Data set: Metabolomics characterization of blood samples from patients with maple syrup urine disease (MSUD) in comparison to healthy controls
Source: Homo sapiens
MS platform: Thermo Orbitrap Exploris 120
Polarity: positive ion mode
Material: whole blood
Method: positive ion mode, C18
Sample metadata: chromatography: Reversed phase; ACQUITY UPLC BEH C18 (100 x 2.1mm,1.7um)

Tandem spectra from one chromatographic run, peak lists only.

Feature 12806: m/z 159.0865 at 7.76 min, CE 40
117.9905:1.000 / 76.9643:0.744 / 99.9801:0.535 / 58.9539:0.473 / 117.0397:0.466 / 136.0009:0.309 / 58.9983:0.207 / 99.0293:0.189 / 100.0242:0.165 / 94.9748:0.161 / 82.0141:0.146 / 119.0553:0.107 / 135.0501:0.086 / 118.9917:0.079 / 118.0407:0.072 / 137.0214:0.062 / 140.0552:0.050 / 155.0333:0.050 / 84.9597:0.045 / 137.0665:0.038 / 128.0186:0.038 / 100.9809:0.037

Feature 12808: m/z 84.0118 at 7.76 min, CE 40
72.0283:1.000 / 63.0230:0.411 / 84.0118:0.116 / 81.0337:0.041 / 56.0498:0.022 / 53.0028:0.022 / 56.9652:0.021

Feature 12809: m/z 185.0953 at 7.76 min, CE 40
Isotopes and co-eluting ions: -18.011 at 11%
84.9601:1.000 / 145.0346:0.212 / 116.9722:0.136 / 102.0221:0.123 / 117.9796:0.121 / 114.9564:0.116 / 84.0116:0.094 / 119.0373:0.089 / 115.9643:0.083 / 117.0394:0.076 / 120.9891:0.072 / 60.9960:0.067 / 145.0095:0.067 / 164.9906:0.059 / 98.9617:0.059 / 163.0482:0.057 / 125.9871:0.055 / 121.9840:0.053 / 118.9862:0.047 / 136.9967:0.047 / 161.9693:0.047 / 162.9972:0.046

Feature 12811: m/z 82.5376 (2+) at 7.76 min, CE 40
71.0296:1.000 / 62.0244:0.582 / 71.5302:0.190 / 72.0283:0.126 / 100.0246:0.112 / 62.5251:0.091 / 63.0231:0.077 / 55.0548:0.055 / 80.0350:0.033

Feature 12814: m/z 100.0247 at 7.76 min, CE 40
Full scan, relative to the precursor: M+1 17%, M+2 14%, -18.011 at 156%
58.9539:1.000 / 100.0245:0.199 / 82.0141:0.152 / 88.0045:0.099 / 59.9547:0.098 / 89.0023:0.053 / 58.9984:0.037 / 55.0550:0.028 / 58.0297:0.022 / 78.9995:0.021

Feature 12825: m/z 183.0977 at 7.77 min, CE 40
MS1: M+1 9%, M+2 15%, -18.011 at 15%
100.0244:1.000 / 113.9637:0.986 / 82.0141:0.877 / 119.9876:0.727 / 117.0397:0.678 / 105.0336:0.628 / 58.9983:0.515 / 101.9771:0.397 / 119.0549:0.396 / 99.0294:0.385 / 140.0555:0.364 / 141.9583:0.285 / 162.9936:0.268 / 97.9690:0.241 / 118.9915:0.239 / 137.9976:0.228 / 56.9428:0.222 / 134.9987:0.195 / 116.9889:0.174 / 72.9376:0.172 / 142.0718:0.169 / 118.0355:0.161

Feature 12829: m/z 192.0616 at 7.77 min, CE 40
128.0191:1.000 / 110.0088:0.355 / 68.9826:0.293 / 82.0142:0.225 / 100.0242:0.154 / 86.9930:0.143 / 129.0205:0.142 / 182.9569:0.098 / 170.0653:0.081 / 146.0299:0.078 / 147.0497:0.076 / 88.9905:0.062 / 181.9613:0.052 / 107.0010:0.052 / 111.0097:0.051 / 70.9800:0.050 / 105.0036:0.043 / 69.9835:0.040 / 151.0361:0.039 / 107.9598:0.038 / 90.9039:0.036 / 129.0398:0.033

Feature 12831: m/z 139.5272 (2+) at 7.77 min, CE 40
117.0397:1.000 / 116.9720:0.346 / 99.0294:0.338 / 135.0500:0.233 / 117.9906:0.228 / 99.9804:0.111 / 57.9354:0.081 / 58.9539:0.079 / 135.9998:0.078 / 56.9653:0.068 / 100.0239:0.066 / 98.9616:0.063 / 82.0142:0.050 / 117.0091:0.048 / 128.0189:0.042 / 116.0124:0.038 / 98.9981:0.031 / 68.9826:0.025 / 84.9600:0.023 / 69.0342:0.023 / 110.0096:0.022

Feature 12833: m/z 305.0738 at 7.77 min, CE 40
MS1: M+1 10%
220.9815:1.000 / 202.9710:0.385 / 263.0286:0.309 / 219.9838:0.271 / 192.9861:0.175 / 174.9758:0.133 / 218.9852:0.108 / 221.9798:0.100 / 201.9740:0.099 / 156.9676:0.076 / 262.0321:0.062 / 240.9070:0.060 / 146.9817:0.054 / 118.9865:0.054 / 191.9905:0.046 / 222.8945:0.045 / 184.9608:0.042 / 245.0199:0.041 / 200.9737:0.039 / 136.9980:0.037 / 173.9792:0.036 / 100.9758:0.036

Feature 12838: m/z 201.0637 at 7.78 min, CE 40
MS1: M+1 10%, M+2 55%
117.9904:1.000 / 76.9644:0.584 / 99.9800:0.559 / 190.9885:0.370 / 136.0007:0.331 / 58.9540:0.277 / 137.0213:0.200 / 156.0378:0.198 / 117.0398:0.158 / 172.9779:0.157 / 155.0294:0.153 / 162.9935:0.147 / 160.0381:0.144 / 116.9885:0.140 / 58.9982:0.133 / 98.9779:0.127 / 118.9920:0.120 / 144.9829:0.118 / 178.0472:0.115 / 134.9986:0.115 / 119.0550:0.112 / 94.9748:0.097

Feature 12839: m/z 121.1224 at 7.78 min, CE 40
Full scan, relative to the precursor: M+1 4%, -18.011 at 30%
93.0704:1.000 / 65.0391:0.799 / 107.0728:0.703 / 105.0693:0.491 / 91.0548:0.461 / 79.0546:0.450 / 88.0287:0.413 / 69.9468:0.342

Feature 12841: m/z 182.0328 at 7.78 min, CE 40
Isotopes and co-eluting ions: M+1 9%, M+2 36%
117.9905:1.000 / 99.9801:0.603 / 113.9637:0.574 / 100.0244:0.473 / 82.0142:0.405 / 105.0335:0.333 / 136.0009:0.281 / 117.0397:0.271 / 58.9539:0.220 / 58.9983:0.220 / 141.9583:0.172 / 140.0554:0.166 / 119.0552:0.165 / 97.9690:0.145 / 162.9935:0.142 / 99.0294:0.139 / 118.9916:0.129 / 56.9428:0.125 / 141.0064:0.118 / 116.9885:0.096 / 134.9992:0.096 / 72.9376:0.082

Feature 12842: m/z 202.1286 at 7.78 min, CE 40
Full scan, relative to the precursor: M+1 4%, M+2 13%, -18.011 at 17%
119.9877:1.000 / 78.9616:0.562 / 156.0377:0.492 / 101.9773:0.458 / 117.0395:0.448 / 118.9911:0.371 / 58.9983:0.369 / 119.0555:0.367 / 137.9983:0.295 / 99.0294:0.261 / 191.9902:0.246 / 192.9868:0.243 / 60.9513:0.232 / 100.0243:0.231 / 157.0702:0.220 / 139.0186:0.195 / 82.0142:0.192 / 117.9902:0.192 / 77.9652:0.186 / 100.9810:0.179 / 140.0553:0.169 / 162.0341:0.154

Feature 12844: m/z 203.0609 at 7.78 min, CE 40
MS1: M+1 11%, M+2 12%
119.9877:1.000 / 78.9615:0.566 / 101.9773:0.538 / 137.9979:0.311 / 192.9867:0.259 / 60.9511:0.256 / 139.0188:0.199 / 157.0278:0.171 / 117.0396:0.144 / 58.9985:0.139 / 162.0357:0.137 / 180.9596:0.128 / 180.0440:0.111 / 164.9922:0.107 / 96.9723:0.099 / 118.9860:0.094 / 157.0699:0.085 / 99.0299:0.084 / 100.9753:0.082 / 120.9904:0.081 / 174.9764:0.081 / 119.0550:0.078

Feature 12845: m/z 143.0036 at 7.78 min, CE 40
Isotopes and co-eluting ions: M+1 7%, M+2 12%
119.9876:1.000 / 60.9511:0.624 / 101.9774:0.418 / 137.9980:0.336 / 60.9959:0.204 / 59.9992:0.161 / 101.0259:0.158 / 102.0223:0.127 / 119.0376:0.114 / 118.0407:0.104 / 120.9890:0.102 / 84.0118:0.087 / 58.9986:0.085 / 83.0152:0.075 / 61.9517:0.073 / 84.9599:0.058 / 102.9782:0.054 / 138.9986:0.047 / 79.0062:0.041 / 78.0096:0.036 / 101.9524:0.033 / 100.0264:0.029

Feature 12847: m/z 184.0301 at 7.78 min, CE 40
119.9876:1.000 / 101.9773:0.586 / 117.0398:0.384 / 137.9977:0.307 / 60.9510:0.275 / 101.0259:0.233 / 116.9719:0.182 / 117.9781:0.169 / 102.0218:0.167 / 99.0292:0.156 / 114.9550:0.155 / 83.0152:0.153 / 118.0411:0.138 / 145.0346:0.136 / 143.0025:0.131 / 101.9518:0.129 / 119.0371:0.128 / 84.0117:0.122 / 157.0705:0.122 / 119.0184:0.122 / 101.0086:0.121 / 120.9885:0.112

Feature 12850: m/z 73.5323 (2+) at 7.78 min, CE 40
71.0296:1.000 / 62.0243:0.371 / 100.0245:0.186 / 71.5302:0.165 / 82.0142:0.144 / 72.0283:0.123 / 62.5249:0.060 / 63.0229:0.040 / 80.0347:0.037 / 101.0261:0.027 / 55.0549:0.021 / 83.0151:0.021

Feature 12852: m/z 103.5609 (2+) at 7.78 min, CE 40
71.0295:1.000 / 62.0243:0.359 / 100.0245:0.332 / 82.0141:0.312 / 71.5302:0.179 / 72.0283:0.124 / 80.0353:0.075 / 62.5251:0.060 / 82.5374:0.050 / 101.0258:0.049 / 84.0112:0.049 / 83.0149:0.049 / 118.0350:0.043 / 63.0229:0.042 / 102.0220:0.042 / 80.5357:0.030 / 73.5324:0.024

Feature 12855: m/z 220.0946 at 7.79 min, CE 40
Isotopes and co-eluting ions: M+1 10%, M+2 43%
76.9644:1.000 / 117.9903:0.648 / 137.0211:0.470 / 155.0323:0.457 / 201.9746:0.345 / 202.9694:0.339 / 99.9798:0.326 / 136.0002:0.238 / 192.9866:0.234 / 160.0366:0.231 / 58.9538:0.230 / 191.9902:0.221 / 178.0490:0.199 / 94.9749:0.145 / 174.9747:0.135 / 84.9601:0.132 / 77.9653:0.128 / 173.9788:0.122 / 118.9885:0.110 / 164.9918:0.086 / 136.9997:0.083 / 163.9943:0.076

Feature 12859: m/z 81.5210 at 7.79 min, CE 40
71.0296:1.000 / 62.0243:0.629 / 79.0547:0.035

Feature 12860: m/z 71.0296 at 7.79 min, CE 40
71.0295:1.000 / 62.0243:0.330 / 55.0548:0.246 / 62.5250:0.065 / 57.0583:0.058 / 63.0234:0.047

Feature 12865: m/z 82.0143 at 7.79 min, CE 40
71.0295:1.000 / 62.0243:0.635 / 82.0141:0.192 / 55.0548:0.049 / 80.0347:0.024 / 53.0190:0.023

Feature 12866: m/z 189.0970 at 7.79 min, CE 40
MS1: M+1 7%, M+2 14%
86.9930:1.000 / 105.0034:0.727 / 68.9826:0.537 / 147.0502:0.358 / 87.9939:0.123 / 106.0044:0.090 / 69.9835:0.065 / 148.0513:0.055 / 165.0613:0.050 / 123.0137:0.045 / 129.0400:0.037

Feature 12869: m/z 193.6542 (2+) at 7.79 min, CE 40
170.6382:1.000 / 210.9517:0.516 / 179.6436:0.376 / 171.1393:0.319 / 135.0439:0.254 / 130.0166:0.213 / 170.0666:0.205 / 129.0208:0.204 / 182.9568:0.170 / 211.9519:0.167 / 171.6394:0.167 / 121.5839:0.135 / 55.0548:0.134 / 161.6330:0.132 / 180.1462:0.127 / 111.0104:0.113 / 68.9828:0.104 / 147.0496:0.102 / 114.5764:0.100 / 163.0399:0.090 / 69.0706:0.081 / 112.0074:0.071

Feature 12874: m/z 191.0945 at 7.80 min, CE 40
128.0190:1.000 / 88.9905:0.914 / 107.0007:0.691 / 70.9801:0.485 / 68.9826:0.444 / 110.0089:0.389 / 149.0479:0.279 / 180.9597:0.272 / 86.9930:0.250 / 82.0140:0.247 / 100.0242:0.148 / 149.0226:0.147 / 172.9783:0.095 / 105.0031:0.091 / 162.9489:0.075 / 105.9632:0.068 / 181.9597:0.067 / 131.9300:0.066 / 87.9939:0.062 / 134.9538:0.058 / 84.9597:0.057 / 162.9934:0.054

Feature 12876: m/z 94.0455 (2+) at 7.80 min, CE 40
71.0295:1.000 / 62.0243:0.676 / 71.5302:0.190 / 72.0282:0.137 / 82.0141:0.132 / 62.5249:0.121 / 63.0230:0.089 / 100.0246:0.076 / 80.0348:0.028 / 53.0192:0.023 / 82.5375:0.022

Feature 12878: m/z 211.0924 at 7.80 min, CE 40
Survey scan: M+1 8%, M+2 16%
128.0193:1.000 / 86.9931:0.718 / 68.9826:0.542 / 147.0502:0.541 / 110.0089:0.394 / 105.0035:0.385 / 82.0143:0.210 / 170.0663:0.138 / 129.0200:0.126 / 100.0246:0.120 / 87.9941:0.090 / 165.0608:0.087 / 148.0514:0.081 / 182.9570:0.081 / 192.9420:0.078 / 146.0295:0.077 / 151.0350:0.066 / 164.9898:0.060 / 111.0098:0.050 / 106.0038:0.048 / 69.9834:0.047 / 129.0395:0.046

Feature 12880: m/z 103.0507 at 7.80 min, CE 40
71.0295:1.000 / 62.0243:0.411 / 100.0245:0.368 / 82.0141:0.321 / 80.0350:0.080 / 101.0257:0.043 / 83.0155:0.041 / 60.0812:0.025 / 61.9517:0.024 / 56.9654:0.022

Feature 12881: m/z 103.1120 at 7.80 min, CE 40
71.0296:1.000 / 62.0244:0.403 / 100.0246:0.401 / 82.0142:0.352 / 80.0349:0.080 / 101.0257:0.037 / 83.0150:0.031 / 60.0811:0.025

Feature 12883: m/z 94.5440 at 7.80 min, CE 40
71.0296:1.000 / 62.0243:0.771 / 72.0282:0.191 / 82.0142:0.168 / 63.0230:0.139 / 53.0191:0.031 / 84.0115:0.024 / 83.0150:0.024

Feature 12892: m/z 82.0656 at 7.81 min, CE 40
71.0296:1.000 / 62.0243:0.663 / 55.0548:0.050 / 53.0192:0.025 / 80.0348:0.023

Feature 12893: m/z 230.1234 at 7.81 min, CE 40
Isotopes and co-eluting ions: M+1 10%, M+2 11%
86.9931:1.000 / 147.0501:0.851 / 68.9825:0.602 / 105.0035:0.472 / 128.0192:0.434 / 84.9602:0.386 / 110.0082:0.207 / 224.9331:0.190 / 206.9215:0.159 / 170.0664:0.159 / 165.0600:0.128 / 87.9941:0.104 / 184.9538:0.101 / 82.0140:0.097 / 129.0402:0.086 / 190.9886:0.077 / 183.9572:0.075 / 148.0522:0.069 / 189.0987:0.056 / 147.0086:0.055 / 100.0245:0.054 / 203.1118:0.053

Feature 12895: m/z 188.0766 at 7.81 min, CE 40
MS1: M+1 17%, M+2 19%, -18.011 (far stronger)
86.9930:1.000 / 105.0034:0.725 / 68.9826:0.556 / 147.0503:0.398 / 128.0191:0.125 / 146.0304:0.071 / 165.0614:0.057 / 110.0084:0.055 / 123.0141:0.049 / 129.0399:0.049 / 100.0246:0.037 / 82.0140:0.031 / 118.0353:0.027

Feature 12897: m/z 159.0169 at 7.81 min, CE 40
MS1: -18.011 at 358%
117.9905:1.000 / 76.9643:0.603 / 99.9802:0.511 / 117.0397:0.441 / 58.9539:0.405 / 136.0009:0.295 / 58.9983:0.210 / 100.0241:0.176 / 99.0294:0.171 / 82.0141:0.164 / 119.0556:0.134 / 94.9749:0.120 / 118.9918:0.085 / 135.0502:0.075 / 118.0400:0.071 / 113.9636:0.071 / 140.0549:0.058 / 137.0663:0.053 / 137.0222:0.049 / 77.0092:0.047 / 155.0334:0.040 / 100.9812:0.038

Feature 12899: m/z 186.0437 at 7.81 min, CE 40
84.9600:1.000 / 145.0348:0.319 / 145.0092:0.278 / 121.9939:0.277 / 103.9836:0.183 / 163.0466:0.105 / 117.0402:0.094 / 68.9827:0.080 / 140.0044:0.074 / 85.9729:0.058 / 163.0151:0.056 / 86.9933:0.055 / 125.9868:0.051 / 162.9934:0.048 / 102.9703:0.045 / 164.0421:0.044 / 99.0292:0.042 / 146.0356:0.042 / 127.0240:0.039 / 118.9671:0.038 / 126.9993:0.038 / 119.9755:0.032

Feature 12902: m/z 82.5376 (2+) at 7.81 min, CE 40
71.0296:1.000 / 62.0243:0.547 / 71.5302:0.188 / 72.0282:0.135 / 100.0246:0.117 / 62.5250:0.087 / 63.0229:0.068 / 55.0549:0.058 / 80.0348:0.034

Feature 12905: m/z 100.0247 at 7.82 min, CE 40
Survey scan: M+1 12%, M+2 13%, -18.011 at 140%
58.9539:1.000 / 100.0246:0.291 / 82.0142:0.223 / 59.9547:0.111 / 88.0043:0.082 / 89.0027:0.044 / 58.9986:0.035 / 55.0548:0.027 / 58.0295:0.026 / 83.0148:0.022 / 58.0656:0.020

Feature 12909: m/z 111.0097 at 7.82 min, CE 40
69.9834:1.000 / 70.9801:0.963 / 87.9942:0.759 / 88.9909:0.730 / 101.0256:0.537 / 88.0050:0.477 / 102.0219:0.475 / 83.0151:0.461 / 84.0117:0.448 / 106.0043:0.411 / 107.0007:0.395 / 68.9825:0.187 / 89.0024:0.173 / 86.9932:0.156 / 69.0706:0.117 / 56.9654:0.090 / 78.9999:0.088 / 82.0143:0.088 / 100.0247:0.085 / 97.0098:0.079 / 105.0034:0.076 / 70.9426:0.057

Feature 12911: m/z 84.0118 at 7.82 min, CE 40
72.0283:1.000 / 63.0230:0.458 / 84.0118:0.129 / 81.0338:0.035 / 56.9653:0.026 / 56.0502:0.021

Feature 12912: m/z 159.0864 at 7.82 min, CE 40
117.9905:1.000 / 76.9643:0.655 / 99.9802:0.540 / 58.9539:0.449 / 117.0397:0.447 / 136.0009:0.290 / 58.9983:0.220 / 100.0241:0.211 / 82.0142:0.167 / 99.0293:0.158 / 94.9748:0.137 / 119.0555:0.126 / 118.9917:0.094 / 113.9637:0.083 / 135.0504:0.083 / 118.0404:0.078 / 155.0329:0.055 / 140.0558:0.054 / 137.0220:0.045 / 137.0663:0.041 / 77.0088:0.039 / 100.9809:0.039

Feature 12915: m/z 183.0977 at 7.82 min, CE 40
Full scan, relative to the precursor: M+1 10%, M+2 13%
113.9637:1.000 / 105.0337:0.751 / 100.0245:0.608 / 117.0398:0.427 / 82.0142:0.404 / 119.9877:0.377 / 58.9984:0.297 / 141.9583:0.281 / 56.9428:0.233 / 119.0549:0.218 / 162.9940:0.203 / 72.9375:0.189 / 140.0554:0.182 / 97.9691:0.167 / 134.9988:0.163 / 101.9772:0.162 / 99.0292:0.159 / 118.0348:0.139 / 118.9915:0.128 / 159.9691:0.123 / 137.9982:0.117 / 131.9744:0.107

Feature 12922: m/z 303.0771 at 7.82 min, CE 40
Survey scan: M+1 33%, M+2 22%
218.9833:1.000 / 200.9727:0.394 / 261.0304:0.318 / 219.9851:0.209 / 190.9885:0.173 / 172.9780:0.133 / 154.9677:0.081 / 201.9746:0.069 / 262.0297:0.068 / 243.0205:0.060 / 162.9938:0.054 / 98.9780:0.050 / 237.9715:0.049 / 182.9619:0.049 / 116.9884:0.045 / 144.9837:0.040 / 191.9881:0.037 / 173.9786:0.030 / 126.9723:0.025 / 192.9864:0.021

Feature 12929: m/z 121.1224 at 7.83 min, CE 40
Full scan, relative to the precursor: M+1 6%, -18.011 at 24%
93.0703:1.000 / 65.0387:0.797 / 107.0735:0.736 / 79.0547:0.655 / 103.0548:0.599 / 91.0540:0.554

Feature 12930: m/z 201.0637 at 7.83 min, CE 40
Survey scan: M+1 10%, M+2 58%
117.9904:1.000 / 99.9800:0.559 / 76.9643:0.537 / 190.9884:0.537 / 136.0005:0.338 / 156.0380:0.289 / 58.9539:0.268 / 162.9929:0.245 / 172.9772:0.223 / 116.9883:0.215 / 137.0219:0.196 / 98.9783:0.186 / 144.9828:0.164 / 117.0395:0.162 / 134.9991:0.157 / 155.0289:0.141 / 191.9892:0.140 / 160.0372:0.138 / 118.9918:0.115 / 58.9984:0.109 / 119.0559:0.108 / 99.0293:0.103

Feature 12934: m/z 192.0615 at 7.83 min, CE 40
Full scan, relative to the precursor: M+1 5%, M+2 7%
128.0193:1.000 / 110.0089:0.381 / 68.9825:0.314 / 82.0142:0.241 / 86.9931:0.158 / 129.0197:0.136 / 100.0249:0.132 / 182.9566:0.120 / 170.0666:0.114 / 88.9909:0.101 / 70.9802:0.077 / 147.0500:0.065 / 90.9037:0.062 / 146.0301:0.061 / 131.9301:0.059 / 181.9608:0.052 / 111.0100:0.047 / 174.9730:0.044 / 69.9835:0.043 / 105.0037:0.041 / 149.9412:0.039 / 151.0341:0.037

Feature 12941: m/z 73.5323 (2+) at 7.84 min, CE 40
71.0296:1.000 / 62.0243:0.354 / 100.0245:0.177 / 82.0141:0.166 / 71.5302:0.152 / 72.0283:0.124 / 80.0347:0.051 / 62.5249:0.042 / 63.0228:0.036 / 101.0265:0.027 / 91.0576:0.024 / 55.0548:0.024 / 118.0360:0.023 / 82.5377:0.022

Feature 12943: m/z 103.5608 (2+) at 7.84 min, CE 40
71.0296:1.000 / 62.0243:0.366 / 100.0245:0.352 / 82.0142:0.323 / 71.5302:0.200 / 72.0283:0.138 / 80.0352:0.080 / 62.5250:0.060 / 82.5374:0.055 / 118.0348:0.048 / 63.0230:0.044 / 102.0226:0.043 / 101.0258:0.043 / 84.0120:0.040 / 83.0152:0.040 / 80.5351:0.032 / 60.0813:0.025

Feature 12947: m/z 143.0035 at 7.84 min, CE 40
119.9877:1.000 / 60.9511:0.572 / 101.9774:0.380 / 137.9981:0.312 / 60.9957:0.206 / 101.0254:0.177 / 59.9991:0.171 / 119.0364:0.151 / 102.0222:0.128 / 118.0409:0.123 / 120.9887:0.114 / 84.0117:0.107 / 83.0152:0.089 / 84.9602:0.078 / 61.9519:0.063 / 102.9781:0.062 / 58.9986:0.057 / 98.0963:0.054 / 116.9722:0.048 / 138.9998:0.043 / 119.0201:0.041 / 117.0412:0.037

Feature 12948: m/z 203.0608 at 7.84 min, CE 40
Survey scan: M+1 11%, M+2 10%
119.9875:1.000 / 101.9772:0.609 / 78.9616:0.595 / 192.9866:0.379 / 137.9978:0.323 / 60.9511:0.313 / 139.0193:0.213 / 157.0265:0.202 / 117.0398:0.182 / 180.9586:0.164 / 180.0451:0.144 / 164.9919:0.141 / 174.9767:0.137 / 96.9719:0.136 / 146.9809:0.130 / 162.0336:0.113 / 118.9866:0.111 / 136.9967:0.110 / 100.9758:0.104 / 58.9985:0.103 / 143.0036:0.095 / 118.0405:0.090

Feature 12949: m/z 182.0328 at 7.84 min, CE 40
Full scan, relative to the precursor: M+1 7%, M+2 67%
113.9638:1.000 / 117.9906:0.894 / 105.0336:0.679 / 99.9802:0.530 / 100.0245:0.447 / 82.0142:0.418 / 141.9585:0.340 / 117.0398:0.293 / 136.0009:0.257 / 97.9691:0.251 / 58.9982:0.234 / 56.9428:0.229 / 58.9540:0.202 / 119.0552:0.186 / 140.0557:0.155 / 72.9376:0.149 / 99.0292:0.146 / 159.9695:0.133 / 141.0059:0.132 / 162.9937:0.124 / 118.9924:0.101 / 134.9988:0.100

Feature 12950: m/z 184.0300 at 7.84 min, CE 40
119.9876:1.000 / 101.9773:0.540 / 117.0397:0.331 / 137.9982:0.282 / 101.0256:0.267 / 116.9719:0.225 / 60.9511:0.212 / 118.0408:0.187 / 102.0221:0.187 / 114.9540:0.185 / 99.0294:0.182 / 117.9782:0.172 / 143.0026:0.156 / 119.0338:0.138 / 83.0153:0.137 / 145.0347:0.135 / 119.0186:0.135 / 84.0117:0.133 / 101.9515:0.129 / 113.9634:0.124 / 106.0367:0.120 / 60.9958:0.119

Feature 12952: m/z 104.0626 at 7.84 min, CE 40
71.0296:1.000 / 62.0244:0.365 / 100.0246:0.327 / 82.0142:0.277 / 72.0283:0.161 / 68.9826:0.072 / 101.0253:0.059 / 86.9931:0.057 / 102.0214:0.054 / 63.0228:0.053 / 83.0150:0.050 / 84.0113:0.043 / 80.0348:0.035 / 62.9482:0.025

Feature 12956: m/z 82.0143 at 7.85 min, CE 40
71.0295:1.000 / 62.0243:0.675 / 82.0141:0.199 / 55.0548:0.042 / 80.0348:0.025 / 53.0191:0.025

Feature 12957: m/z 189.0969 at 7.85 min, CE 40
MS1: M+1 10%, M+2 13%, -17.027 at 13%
86.9931:1.000 / 105.0034:0.738 / 68.9826:0.558 / 147.0503:0.340 / 87.9938:0.124 / 106.0044:0.104 / 148.0519:0.067 / 69.9834:0.066 / 165.0616:0.050 / 123.0140:0.047 / 129.0403:0.041 / 129.0201:0.025 / 84.9598:0.021

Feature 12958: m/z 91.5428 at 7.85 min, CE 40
82.0142:1.000 / 73.0474:0.591 / 71.0295:0.546 / 56.9653:0.288 / 65.0390:0.236 / 62.0242:0.219 / 83.0155:0.163 / 84.0113:0.163 / 72.9375:0.116 / 70.9979:0.115 / 66.0218:0.097 / 80.0827:0.089 / 80.0357:0.079 / 80.0702:0.073

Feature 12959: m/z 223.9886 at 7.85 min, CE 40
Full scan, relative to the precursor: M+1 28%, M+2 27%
218.9833:1.000 / 190.9885:0.345 / 200.9730:0.332 / 219.9843:0.225 / 172.9780:0.154 / 162.9933:0.154 / 93.0702:0.139 / 116.9883:0.132 / 98.9779:0.123 / 144.9830:0.110 / 165.0545:0.095 / 134.9989:0.095 / 200.9240:0.090 / 191.9893:0.080 / 201.9739:0.076 / 126.9727:0.056 / 91.0547:0.045 / 121.0640:0.044 / 79.0547:0.044 / 154.9666:0.040 / 128.0193:0.037 / 182.9616:0.036

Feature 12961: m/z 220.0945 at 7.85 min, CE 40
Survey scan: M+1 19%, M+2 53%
76.9643:1.000 / 117.9903:0.612 / 201.9739:0.568 / 202.9699:0.547 / 137.0209:0.442 / 155.0321:0.384 / 99.9793:0.346 / 192.9866:0.338 / 191.9895:0.303 / 136.0009:0.290 / 173.9791:0.266 / 58.9540:0.244 / 174.9756:0.235 / 160.0376:0.177 / 94.9747:0.166 / 178.0477:0.162 / 118.9876:0.155 / 205.1577:0.136 / 163.9949:0.132 / 77.9650:0.122 / 164.9915:0.117 / 84.9595:0.106

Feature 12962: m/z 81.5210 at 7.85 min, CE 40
71.0296:1.000 / 62.0243:0.608 / 79.0547:0.041 / 53.0191:0.022

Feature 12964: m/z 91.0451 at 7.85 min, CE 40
56.9654:1.000 / 82.0142:0.726 / 71.0298:0.406 / 73.0472:0.357 / 65.0389:0.177 / 79.0191:0.113 / 62.0243:0.110 / 70.0131:0.096 / 72.9375:0.082 / 80.0366:0.080 / 84.0115:0.068 / 58.9974:0.061 / 66.0221:0.059 / 88.0043:0.054 / 70.9985:0.050 / 59.0492:0.049

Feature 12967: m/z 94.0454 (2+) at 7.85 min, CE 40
71.0295:1.000 / 62.0243:0.647 / 71.5302:0.183 / 72.0282:0.137 / 82.0141:0.116 / 62.5250:0.100 / 63.0230:0.086 / 100.0246:0.074 / 80.0346:0.026 / 82.5374:0.022 / 53.0191:0.022
